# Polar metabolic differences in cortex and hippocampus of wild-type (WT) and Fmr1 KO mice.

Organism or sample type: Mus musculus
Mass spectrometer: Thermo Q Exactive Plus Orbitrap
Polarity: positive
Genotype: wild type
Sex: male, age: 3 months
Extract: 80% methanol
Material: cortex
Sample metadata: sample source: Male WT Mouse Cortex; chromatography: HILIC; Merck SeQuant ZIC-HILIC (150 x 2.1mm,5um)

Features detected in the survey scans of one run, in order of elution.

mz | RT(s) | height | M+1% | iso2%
116.107 | 448 | 8.7e4 | - | -
203.103 | 449 | 3.9e5 | - | -
911.949 | 449 | 1.7e5 | 120 | -
285.013 | 449 | 1.6e5 | - | -
669.346 | 449 | 1.4e5 | 127 | -
357.213 | 449 | 1.3e5 | - | -
102.128 | 449 | 1.2e5 | - | -
155.011 | 449 | 9.4e4 | - | -
330.129 | 449 | 8.7e4 | - | -
262.128 | 451 | 5.5e5 | - | -
176.092 | 451 | 5.2e5 | - | -
173.021 | 451 | 2.9e5 | - | -
652.386 | 451 | 2.0e5 | - | -
332.075 | 451 | 1.7e5 | - | -
292.115 | 451 | 1.1e5 | - | -
206.102 | 451 | 9.7e4 | - | -
179.049 | 451 | 8.0e4 | - | -
203.053 | 452 | 2.6e5 | - | -
192.050 | 452 | 2.6e5 | - | -
429.208 | 452 | 2.2e5 | - | -
222.097 | 452 | 1.5e5 | - | -
162.076 | 452 | 1.5e5 | - | -
625.248 | 452 | 1.2e5 | - | -
244.980 | 452 | 1.1e5 | - | -
214.099 | 452 | 1.1e5 | - | -
358.171 | 452 | 9.6e4 | - | -
298.097 | 452 | 9.4e4 | - | -
202.019 | 452 | 9.3e4 | - | -
126.055 | 452 | 8.5e4 | - | -
120.089 | 452 | 7.9e4 | - | -
94.066 | 452 | 7.2e4 | - | -
222.998 | 454 | 6.5e5 | - | -
406.132 | 454 | 5.4e5 | 16 | -
291.155 | 454 | 3.4e5 | - | -
384.150 | 454 | 1.8e5 | - | -
127.050 | 454 | 1.6e5 | - | -
902.539 | 454 | 1.2e5 | - | -
300.975 | 454 | 1.2e5 | - | -
147.076 | 454 | 1.1e5 | - | -
204.098 | 454 | 1.1e5 | - | -
122.027 | 454 | 8.7e4 | - | -
232.043 | 454 | 7.1e4 | - | -
140.995 | 455 | 2.8e5 | - | -
293.063 | 455 | 2.7e5 | - | -
372.083 | 455 | 1.8e5 | - | -
441.155 | 455 | 1.8e5 | - | -
340.198 | 455 | 1.7e5 | - | -
400.132 | 455 | 1.6e5 | - | -
422.105 | 455 | 1.4e5 | - | -
270.120 | 455 | 1.3e5 | - | -
360.140 | 455 | 1.1e5 | - | -
249.116 | 455 | 1.0e5 | - | -
140.011 | 455 | 8.4e4 | - | -
246.074 | 455 | 8.3e4 | - | -
132.089 | 455 | 6.4e4 | - | -
308.091 | 457 | 6.1e5 | 13 | -
322.107 | 457 | 5.2e5 | - | -
350.101 | 457 | 3.1e5 | - | -
275.135 | 457 | 2.7e5 | - | -
389.104 | 457 | 1.4e5 | - | -
297.671 | 457 | 1.2e5 | - | -
378.150 | 457 | 1.2e5 | - | -
212.085 | 457 | 9.8e4 | - | -
395.159 | 457 | 9.5e4 | - | -
144.138 | 457 | 7.4e4 | - | -
278.993 | 458 | 1.7e5 | - | -
652.214 | 458 | 1.2e5 | - | -
234.108 | 458 | 1.0e5 | - | -
230.113 | 458 | 8.3e4 | - | -
314.084 | 460 | 3.5e5 | - | -
174.040 | 460 | 9.7e4 | - | -
606.654 | 461 | 6.2e5 | 102 | -
362.101 | 461 | 4.3e5 | - | -
263.074 | 461 | 2.7e5 | - | -
176.128 | 461 | 2.1e5 | - | -
187.108 | 461 | 2.0e5 | - | -
825.403 | 461 | 1.6e5 | - | -
255.107 | 461 | 1.2e5 | - | -
236.113 | 461 | 1.2e5 | - | -
682.086 | 461 | 1.1e5 | - | -
909.978 | 461 | 1.0e5 | - | -
349.117 | 462 | 6.0e5 | - | -
219.098 | 462 | 5.3e5 | - | -
337.160 | 462 | 1.8e5 | - | -
260.172 | 462 | 1.4e5 | - | -
688.113 | 464 | 3.8e5 | - | -
688.816 | 464 | 3.0e5 | - | -
488.235 | 464 | 2.8e5 | - | -
183.086 | 464 | 2.1e5 | - | -
746.300 | 465 | 4.3e5 | - | -
607.323 | 465 | 3.0e5 | 57 | -
652.300 | 465 | 2.6e5 | - | -
502.262 | 465 | 1.8e5 | - | -
814.417 | 465 | 1.3e5 | - | -
111.044 | 465 | 1.3e5 | - | -
174.076 | 467 | 6.6e5 | - | -
689.047 | 467 | 4.5e5 | - | -
252.144 | 467 | 4.3e5 | - | -
746.217 | 467 | 4.2e5 | 125 | -
290.134 | 467 | 3.3e5 | - | -
